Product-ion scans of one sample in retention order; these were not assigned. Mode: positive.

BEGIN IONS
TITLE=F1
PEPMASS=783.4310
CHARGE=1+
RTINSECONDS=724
783.4280 47
556.2232 25
555.2198 100
329.0271 5
273.1797 10
270.9855 11
END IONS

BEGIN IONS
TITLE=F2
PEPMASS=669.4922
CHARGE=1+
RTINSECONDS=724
669.4890 100
312.2970 13
311.2935 24
284.2658 14
283.2625 27
END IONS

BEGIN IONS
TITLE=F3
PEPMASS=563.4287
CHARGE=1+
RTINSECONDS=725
563.4274 100
312.1494 2
311.1463 13
END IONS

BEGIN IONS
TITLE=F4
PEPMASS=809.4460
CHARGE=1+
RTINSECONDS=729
809.4420 73
581.2352 54
555.2197 100
329.0264 8
299.1959 10
288.9984 4
273.1800 7
270.9856 13
END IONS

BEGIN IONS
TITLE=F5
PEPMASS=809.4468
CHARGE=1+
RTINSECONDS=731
809.4429 97
581.2352 72
555.2195 100
329.0281 8
299.1953 9
273.1806 7
270.9848 13
END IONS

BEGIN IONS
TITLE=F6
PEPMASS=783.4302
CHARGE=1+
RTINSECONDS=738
783.4280 35
556.2235 22
555.2200 100
329.0276 6
273.1799 10
270.9857 12
END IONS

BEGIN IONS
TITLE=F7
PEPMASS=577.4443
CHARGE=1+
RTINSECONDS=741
577.4421 100
405.2241 1
326.1647 2
325.1614 12
320.2251 1
END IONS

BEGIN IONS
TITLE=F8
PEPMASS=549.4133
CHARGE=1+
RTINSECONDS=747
549.4114 100
298.1341 1
297.1304 13
211.1887 1
210.1849 1
END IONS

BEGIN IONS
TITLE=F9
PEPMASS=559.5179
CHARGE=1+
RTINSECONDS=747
559.5163 100
559.2968 10
END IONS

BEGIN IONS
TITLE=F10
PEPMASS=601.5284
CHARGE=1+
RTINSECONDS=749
601.5278 100
596.4597 2
569.4939 5
545.3736 3
497.9364 2
221.0362 1
172.0128 2
148.9351 2
133.0945 2
133.0851 4
111.9624 2
111.8620 2
107.9709 2
104.9781 2
89.0591 3
84.9903 1
55.9185 2
50.9347 2
END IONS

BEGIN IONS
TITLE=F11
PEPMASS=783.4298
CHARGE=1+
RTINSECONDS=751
783.4276 48
556.2191 6
555.2196 100
273.1800 9
270.9853 10
END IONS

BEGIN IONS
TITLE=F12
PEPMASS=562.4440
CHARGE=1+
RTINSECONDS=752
562.4498 100
545.3334 2
452.6884 2
320.2184 14
281.2936 2
227.0396 3
210.8851 2
69.9912 2
END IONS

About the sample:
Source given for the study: environmental samples
MS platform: LTQ Orbitrap Elite
Study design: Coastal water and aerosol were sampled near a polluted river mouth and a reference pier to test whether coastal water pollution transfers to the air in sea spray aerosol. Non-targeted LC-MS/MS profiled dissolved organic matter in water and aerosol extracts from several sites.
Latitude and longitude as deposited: 32.87 N, 117.26 W
Material: seawater or river water
Setting: surf zone
Extract: PPL solid-phase extraction
Method: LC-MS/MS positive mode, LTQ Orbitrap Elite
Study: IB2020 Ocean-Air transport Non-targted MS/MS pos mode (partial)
